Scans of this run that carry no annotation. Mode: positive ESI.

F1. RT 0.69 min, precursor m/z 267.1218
97.068 6
110.036 5
121.102 5
131.002 9
135.051 5
147.045 5
149.013 5
150.078 100
151.080 11
152.057 5
153.043 18
168.069 5

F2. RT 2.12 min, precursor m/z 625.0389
393.972 3
413.978 2
455.989 3
475.995 3
477.990 5
540.007 12
558.019 4
622.029 100
623.032 19

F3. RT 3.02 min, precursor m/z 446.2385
81.070 4
84.083 5
102.091 100
103.094 9
123.116 22
128.105 9
129.103 4
145.048 15
149.022 7
184.169 5
204.136 3
269.089 3
288.178 5
327.081 3
339.100 3
412.223 3
446.237 47

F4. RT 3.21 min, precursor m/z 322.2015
83.048 4
97.064 3
101.059 9
106.066 4
109.103 3
120.080 4
123.044 3
131.003 3
133.092 4
136.076 5
138.091 4
164.071 4
176.143 19
177.145 4
204.003 3
204.138 100
205.142 13
222.148 57
223.151 7
233.165 17
261.162 6
279.169 33
280.169 3
287.042 3
307.163 5
322.199 100

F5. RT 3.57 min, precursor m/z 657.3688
123.044 5
129.106 4
137.056 7
194.082 4
201.121 4
247.073 5
257.085 5
263.081 12
265.085 7
267.107 4
279.066 4
285.120 5
293.079 4
302.164 4
303.118 6
338.134 5
339.084 32
339.124 11
340.090 12
341.156 5
343.120 5
413.118 5
456.165 4
471.194 5
562.158 5
595.192 4
657.364 100

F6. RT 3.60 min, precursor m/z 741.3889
227.057 2
245.074 3
263.078 9
271.095 2
329.132 3
369.061 6
385.188 2
387.075 18
388.082 5
415.160 12
416.165 3
421.114 2
491.134 3
551.611 2
557.169 3
741.390 100

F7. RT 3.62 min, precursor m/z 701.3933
133.087 3
137.058 2
249.081 2
283.070 2
314.140 2
325.067 2
329.152 2
339.117 2
343.088 2
353.101 2
369.061 4
369.145 3
373.132 2
373.169 2
374.151 2
375.084 11
383.166 2
383.203 3
387.078 5
388.082 2
405.085 4
644.008 3
698.364 2
699.176 4
701.393 100

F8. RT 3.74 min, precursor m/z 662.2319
249.091 4
253.087 3
267.102 21
268.106 4
277.086 2
285.112 3
295.097 100
296.100 18
297.102 3
313.107 11

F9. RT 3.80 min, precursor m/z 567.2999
70.065 3
133.083 3
137.060 7
145.065 3
147.079 3
155.069 3
204.071 3
259.105 3
269.136 3
278.081 3
281.006 3
281.135 3
305.154 3
331.170 3
353.102 3
367.166 3
369.069 3
382.161 3
387.076 6
405.229 3
437.236 3
440.205 3
564.294 14
564.792 14
565.294 5
565.787 3
567.298 100

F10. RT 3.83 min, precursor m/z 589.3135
87.045 2
89.060 3
111.042 1
129.105 1
133.086 3
203.075 2
207.056 1
229.153 1
233.072 2
261.126 2
305.154 2
309.117 2
311.092 1
331.171 3
349.190 2
387.081 2
393.207 2
399.170 1
437.229 3
517.270 1
558.015 3
586.302 21
586.805 12
587.052 2
587.308 7
587.806 1
589.311 100

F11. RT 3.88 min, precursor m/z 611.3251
87.043 3
89.060 6
133.085 6
149.054 1
155.070 3
161.063 1
177.111 1
217.104 2
243.125 2
261.135 3
305.114 2
305.152 3
329.150 1
349.184 2
365.145 2
367.207 1
369.226 1
375.201 1
383.168 1
393.208 2
437.238 4
481.262 2
501.111 1
608.318 17
608.819 9
609.318 7
609.815 3
611.325 100

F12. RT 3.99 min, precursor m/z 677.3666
89.060 3
133.086 8
137.064 1
177.113 1
201.111 1
217.108 2
243.126 1
261.090 1
261.131 2
262.137 1
283.172 1
333.064 2
349.187 1
365.156 1
365.184 2
367.209 5
368.213 2
369.223 2
393.211 4
437.238 5
481.262 3
525.288 2
550.306 1
613.358 1
674.357 15
674.858 13
675.351 3
677.364 100

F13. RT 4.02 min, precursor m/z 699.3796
73.030 1
89.061 6
99.044 1
133.088 5
137.058 3
155.068 1
177.112 3
243.123 1
259.087 2
277.097 2
287.145 2
331.181 1
349.188 3
367.211 1
393.206 3
429.154 2
437.238 3
443.194 6
444.201 1
463.252 2
481.269 2
525.287 2
569.316 2
674.362 2
696.368 16
696.874 11
697.370 5
699.378 100

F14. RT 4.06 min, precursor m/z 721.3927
89.060 6
133.085 8
177.109 6
195.124 1
247.091 1
305.161 2
311.098 1
331.076 2
331.175 2
349.185 1
367.212 2
393.215 3
417.099 3
419.226 2
436.115 1
437.242 2
481.264 4
525.276 2
532.174 1
718.376 9
718.885 7
719.394 4
721.390 100

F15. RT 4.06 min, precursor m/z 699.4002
89.061 78
129.102 13
133.087 100
134.089 21
137.062 20
155.070 17
177.113 23
239.150 18
243.119 12
251.070 13
321.073 15
353.105 12
367.158 12
367.203 14
383.167 12
435.117 14
436.116 23
449.101 12
696.361 20
696.866 22
697.329 12
697.366 20

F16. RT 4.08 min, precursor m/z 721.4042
89.059 58
133.087 100
134.087 17
137.062 17
177.055 21
177.113 28
178.119 10
209.080 10
211.093 10
286.135 11
367.213 16
415.256 10
437.238 12
438.157 12
718.379 36
718.879 10

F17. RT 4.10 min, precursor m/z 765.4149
89.060 7
133.088 7
177.115 3
191.073 2
267.125 2
283.106 2
305.155 2
322.154 2
340.049 2
367.215 3
437.232 2
481.258 4
482.268 2
525.286 4
762.411 12
762.909 8
763.402 7
763.912 2
765.415 100

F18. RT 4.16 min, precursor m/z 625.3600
393.973 3
413.976 2
455.989 3
468.251 2
475.995 4
477.991 5
540.006 13
541.010 2
558.018 5
622.029 100
623.031 23

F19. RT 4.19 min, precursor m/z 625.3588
393.972 3
455.989 2
475.994 3
477.990 4
540.006 13
541.007 3
558.017 4
622.029 100
623.032 24

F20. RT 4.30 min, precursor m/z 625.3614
393.972 3
455.986 3
475.993 3
477.989 5
540.007 12
541.009 3
558.015 4
622.029 100
623.033 23

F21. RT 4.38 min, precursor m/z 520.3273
121.103 1
123.045 1
125.060 1
193.107 2
206.117 3
234.118 2
271.070 1
271.126 1
291.122 2
309.121 2
346.203 2
355.076 2
402.259 5
420.276 5
421.284 2
477.114 4
518.304 4
520.327 100

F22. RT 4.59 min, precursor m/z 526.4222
86.096 2
114.090 3
147.045 2
199.182 11
216.211 5
223.092 2
270.047 2
301.036 3
315.048 7
316.055 6
331.025 2
331.082 100
332.084 16
333.084 3
413.341 2
467.382 5
468.387 3
524.356 3
524.405 7
526.422 70

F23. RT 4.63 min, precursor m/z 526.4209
123.044 3
140.142 4
145.101 5
160.081 3
181.087 3
199.181 4
216.203 4
279.125 3
315.051 10
331.081 71
332.087 20
333.080 3
367.176 3
403.191 3
467.389 10
523.324 3
524.418 5
526.419 100

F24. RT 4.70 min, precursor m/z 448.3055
119.087 2
131.086 1
135.082 1
136.038 2
136.062 4
137.048 3
152.058 2
157.061 2
162.057 2
171.118 2
176.110 1
190.124 2
251.156 1
288.145 2
289.147 2
305.130 2
318.207 2
328.061 1
368.255 2
380.193 2
386.266 3
389.239 2
390.177 1
404.278 1
428.240 1
446.250 2
446.287 3
448.306 100

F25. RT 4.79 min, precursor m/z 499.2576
181.086 3
195.067 3
213.078 3
231.089 5
251.098 8
267.119 5
269.106 42
270.111 3
287.116 67
288.119 9
289.122 3
305.127 100
306.132 12
307.134 3
323.137 9
331.082 4
386.270 5
404.286 4
497.278 2
499.258 12

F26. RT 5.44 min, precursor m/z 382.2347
123.042 6
153.087 5
155.010 5
179.074 5
191.106 5
210.223 100
211.095 5
211.224 22
228.235 23
229.232 6
237.112 5

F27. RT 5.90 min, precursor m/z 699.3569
123.044 2
123.080 2
165.095 2
165.126 2
181.087 2
209.076 2
267.123 2
311.148 2
383.263 2
437.159 2
437.193 2
438.219 2
455.116 2
537.305 17
538.308 5
697.415 2
697.451 2
699.357 100

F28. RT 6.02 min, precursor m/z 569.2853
123.042 7
140.071 4
181.086 6
220.033 4
237.109 5
239.127 4
253.102 4
265.120 3
423.223 4
437.182 3
481.229 4
509.265 10
511.261 3
541.290 8
567.264 11
567.352 4
569.277 100

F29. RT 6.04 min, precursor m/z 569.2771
123.043 6
213.111 4
233.113 4
235.090 5
237.110 5
295.155 7
299.262 10
311.123 6
349.180 5
509.221 4
541.281 7
542.278 5
567.268 11
567.317 4
569.275 100

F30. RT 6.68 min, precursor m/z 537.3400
101.062 3
121.065 3
123.040 4
123.078 3
133.102 3
177.088 3
293.168 4
534.298 3
535.252 4
535.345 3
537.341 100

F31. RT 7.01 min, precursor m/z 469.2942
98.985 27
107.085 7
123.041 15
155.011 100
156.016 9
173.020 14
197.077 7
209.077 5
210.076 5
237.110 8
411.228 5
453.341 8
467.308 7

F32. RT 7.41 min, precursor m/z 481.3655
123.041 7
123.118 5
133.101 5
137.058 5
155.011 11
159.117 5
163.072 7
179.069 7
237.111 15
251.132 10
293.133 6
295.145 5
425.214 6
479.239 5
481.364 100

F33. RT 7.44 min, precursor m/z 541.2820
105.070 6
123.042 6
193.086 6
195.098 5
207.103 8
223.095 5
251.087 6
251.134 6
267.120 6
269.124 4
277.099 5
284.266 5
295.148 5
307.156 5
340.318 15
453.220 5
466.224 5
497.284 7
498.289 4
538.256 14
539.254 9
539.334 12
541.281 100

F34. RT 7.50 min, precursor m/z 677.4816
137.056 4
149.130 4
221.113 5
365.232 4
427.248 4
675.299 4
675.456 5
677.480 100

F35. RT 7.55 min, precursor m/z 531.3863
105.067 5
123.043 7
161.136 6
237.112 7
239.090 5
269.135 5
283.113 6
397.273 9
529.391 10
531.388 100

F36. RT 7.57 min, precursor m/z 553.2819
123.043 8
151.149 4
195.099 4
207.065 4
237.110 8
249.108 4
265.106 5
435.217 7
451.240 6
462.235 7
463.245 5
465.232 5
523.266 9
524.266 6
525.267 10
535.239 4
535.271 7
551.265 92
551.370 5
553.281 100

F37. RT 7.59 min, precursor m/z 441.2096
95.084 81
109.106 43
121.061 36
121.102 54
123.040 100
137.057 47
137.136 44
139.114 45
147.119 64
159.118 62
161.138 61
165.051 34
189.163 39
193.084 81
201.163 37
203.181 54
209.077 81
223.094 76
237.108 75
249.185 35
251.124 41
253.106 45
255.117 47
267.119 98
303.187 54
311.146 47
439.228 68

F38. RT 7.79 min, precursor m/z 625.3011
393.970 3
413.978 2
455.989 2
475.996 3
477.990 5
540.006 12
541.011 2
558.017 3
622.029 100
623.031 25

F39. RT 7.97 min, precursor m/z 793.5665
165.090 2
181.083 3
211.094 2
237.109 2
301.125 2
329.164 2
793.563 100

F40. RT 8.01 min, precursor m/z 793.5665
123.044 2
137.062 1
193.085 2
198.082 2
791.511 2
793.563 100

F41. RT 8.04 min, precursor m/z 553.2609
109.103 3
123.041 11
137.056 5
138.064 3
181.083 3
193.088 4
195.102 3
217.085 3
223.092 3
237.111 6
251.124 3
253.142 3
278.139 4
293.174 3
295.156 5
309.160 3
311.152 3
382.194 4
419.185 3
478.236 4
550.358 3
551.266 24
551.380 5
553.257 100

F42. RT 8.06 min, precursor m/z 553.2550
123.040 4
181.085 4
209.076 3
219.099 2
235.127 3
237.110 3
249.114 3
251.086 3
293.142 2
311.144 3
325.164 3
339.132 3
419.189 6
420.180 2
551.269 19
553.258 100

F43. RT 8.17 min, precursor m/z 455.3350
123.042 9
123.082 7
137.059 6
179.105 8
193.086 6
195.101 7
209.084 6
221.121 6
223.094 6
251.091 6
267.117 6
295.155 5
325.162 7
453.207 7
453.248 5
453.326 7
455.334 100

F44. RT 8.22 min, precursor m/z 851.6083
123.041 1
137.059 1
197.081 2
369.204 2
552.437 1
579.226 1
619.676 1
849.589 1
851.606 100

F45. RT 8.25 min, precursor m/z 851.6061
179.066 1
193.082 1
207.099 1
255.123 1
283.114 1
313.162 1
325.166 2
341.161 1
373.272 2
415.200 2
425.217 2
469.241 1
535.268 1
579.241 1
850.033 1
851.608 100

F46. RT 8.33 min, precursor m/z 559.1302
109.101 3
123.041 13
137.058 6
139.076 3
181.082 6
191.070 3
195.100 6
197.080 5
211.093 5
223.063 4
224.068 4
237.106 3
239.122 3
251.129 5
253.140 3
287.009 4
293.138 7
295.113 3
295.151 5
300.064 3
301.211 7
302.213 4
357.069 4
361.164 3
369.209 3
431.355 3
557.261 6
559.130 100

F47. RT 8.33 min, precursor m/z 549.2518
123.042 7
137.058 3
163.075 2
181.086 2
209.077 2
213.114 2
225.048 2
237.107 2
285.010 2
295.152 3
325.158 2
448.219 2
476.224 7
477.233 2
477.275 3
478.232 2
487.254 2
489.233 9
489.310 2
493.274 2
494.230 2
503.242 9
504.258 5
521.253 13
522.245 2
523.269 4
547.396 2
549.250 100

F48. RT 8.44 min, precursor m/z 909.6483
173.152 1
181.084 1
196.870 1
197.078 2
281.130 1
381.295 2
907.483 1
909.649 100

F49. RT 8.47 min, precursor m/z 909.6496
80.949 1
196.867 2
198.859 1
239.129 1
267.121 1
271.117 1
365.155 1
381.295 7
382.298 2
473.242 1
483.248 1
909.650 100

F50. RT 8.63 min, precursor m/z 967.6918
181.084 2
226.949 2
253.096 1
381.301 2
539.279 2
967.691 100

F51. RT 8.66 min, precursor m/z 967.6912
267.125 1
967.691 100

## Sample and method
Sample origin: Rhinoceros unicornis
Mass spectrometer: maXis
Study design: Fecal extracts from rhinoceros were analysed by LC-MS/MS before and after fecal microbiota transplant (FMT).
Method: maXis C18 UHPLC positive
Extract: methanol
Material: feces
Study: SD Zoo - Rhino FMT - Maxis
Accession: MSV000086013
